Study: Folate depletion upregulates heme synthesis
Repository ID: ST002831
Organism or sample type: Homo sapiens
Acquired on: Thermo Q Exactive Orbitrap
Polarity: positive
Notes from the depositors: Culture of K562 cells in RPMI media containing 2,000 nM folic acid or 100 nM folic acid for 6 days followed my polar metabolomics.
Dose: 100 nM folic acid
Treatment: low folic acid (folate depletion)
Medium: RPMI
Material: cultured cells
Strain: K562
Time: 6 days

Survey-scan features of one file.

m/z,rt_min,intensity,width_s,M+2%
364.117,7.99,1.3e5,15,-
221.113,7.99,1.2e5,13,-
195.038,8.03,6.8e5,13,-
244.129,8.03,4.1e5,17,-
218.114,8.03,3.2e5,11,-
232.045,8.03,1.8e5,13,-
396.052,8.03,1.6e5,15,-
344.098,8.03,1.4e5,9,-
220.118,8.03,9.9e4,9,-
402.067,8.03,9.7e4,13,-
199.024,8.07,1.3e6,15,-
188.035,8.07,1.0e6,11,-
201.087,8.07,7.7e5,78,-
215.223,8.07,6.5e5,22,-
231.050,8.07,5.8e5,15,-
194.049,8.07,5.5e5,9,-
89.107,8.07,2.2e5,39,-
276.108,8.07,2.0e5,13,-
240.050,8.07,2.0e5,17,-
185.008,8.07,1.7e5,13,-
155.127,8.07,1.5e5,11,-
166.998,8.07,1.3e5,11,-
277.180,8.07,1.0e5,52,-
307.114,8.07,9.4e4,15,-
234.061,8.10,6.0e5,15,-
123.041,8.10,3.2e5,87,-
181.058,8.10,2.8e5,9,-
950.932,8.10,1.8e5,13,-
172.061,8.10,1.6e5,48,-
232.082,8.14,1.2e6,19,-
174.063,8.14,6.4e5,13,-
171.064,8.14,5.8e5,13,-
74.024,8.14,2.7e5,15,-
167.053,8.14,2.1e5,11,-
224.113,8.14,2.0e5,13,-
75.026,8.14,1.9e5,11,-
228.098,8.14,1.5e5,17,-
77.027,8.14,1.5e5,11,-
188.092,8.14,1.4e5,11,-
234.185,8.14,1.2e5,46,-
279.119,8.17,1.3e6,15,-
248.077,8.17,6.1e5,22,-
204.087,8.17,6.0e5,15,-
344.090,8.17,5.9e5,13,-
301.067,8.17,5.0e5,22,-
376.086,8.17,4.3e5,22,-
299.040,8.17,4.1e5,26,-
121.040,8.17,4.1e5,13,-
123.055,8.17,2.3e5,19,-
365.098,8.17,2.2e5,11,-
950.822,8.17,1.8e5,11,-
149.035,8.17,1.8e5,11,-
397.146,8.17,1.8e5,15,-
200.041,8.17,1.8e5,17,-
174.992,8.17,1.6e5,24,-
186.076,8.17,1.5e5,13,-
289.103,8.17,1.5e5,30,-
321.021,8.17,1.4e5,15,-
109.040,8.17,1.4e5,11,-
302.087,8.17,1.4e5,11,-
409.088,8.17,1.4e5,17,-
216.018,8.17,1.3e5,17,-
341.098,8.17,1.3e5,15,-
386.071,8.17,1.2e5,19,-
213.016,8.21,6.5e5,13,-
227.103,8.21,5.0e5,21,-
304.103,8.21,4.9e5,11,-
164.995,8.21,4.2e5,13,-
271.056,8.21,4.1e5,13,-
236.150,8.21,3.8e5,15,-
247.129,8.21,3.5e5,17,-
328.066,8.21,3.0e5,13,-
245.113,8.21,2.4e5,24,-
197.008,8.21,2.1e5,11,-
950.711,8.21,2.0e5,17,-
291.119,8.21,1.9e5,30,-
235.093,8.21,1.8e5,21,-
336.092,8.21,1.8e5,24,-
290.087,8.21,1.7e5,34,-
153.018,8.21,1.7e5,17,-
322.113,8.21,1.4e5,11,-
231.145,8.21,1.4e5,11,-
380.111,8.21,1.4e5,9,-
141.018,8.21,1.3e5,11,-
331.114,8.21,1.1e5,17,-
160.061,8.24,1.5e6,13,-
354.103,8.24,8.0e5,22,-
269.039,8.24,7.8e5,11,-
158.056,8.24,6.7e5,15,-
303.119,8.24,6.5e5,15,-
299.087,8.24,6.5e5,15,-
247.045,8.24,6.3e5,15,-
344.061,8.24,6.1e5,15,-
203.103,8.24,5.8e5,19,-
88.039,8.24,5.3e5,13,-
329.062,8.24,4.8e5,11,-
318.082,8.24,4.8e5,19,-
235.030,8.24,4.0e5,15,-
287.124,8.24,3.8e5,17,-
168.077,8.24,3.7e5,24,-
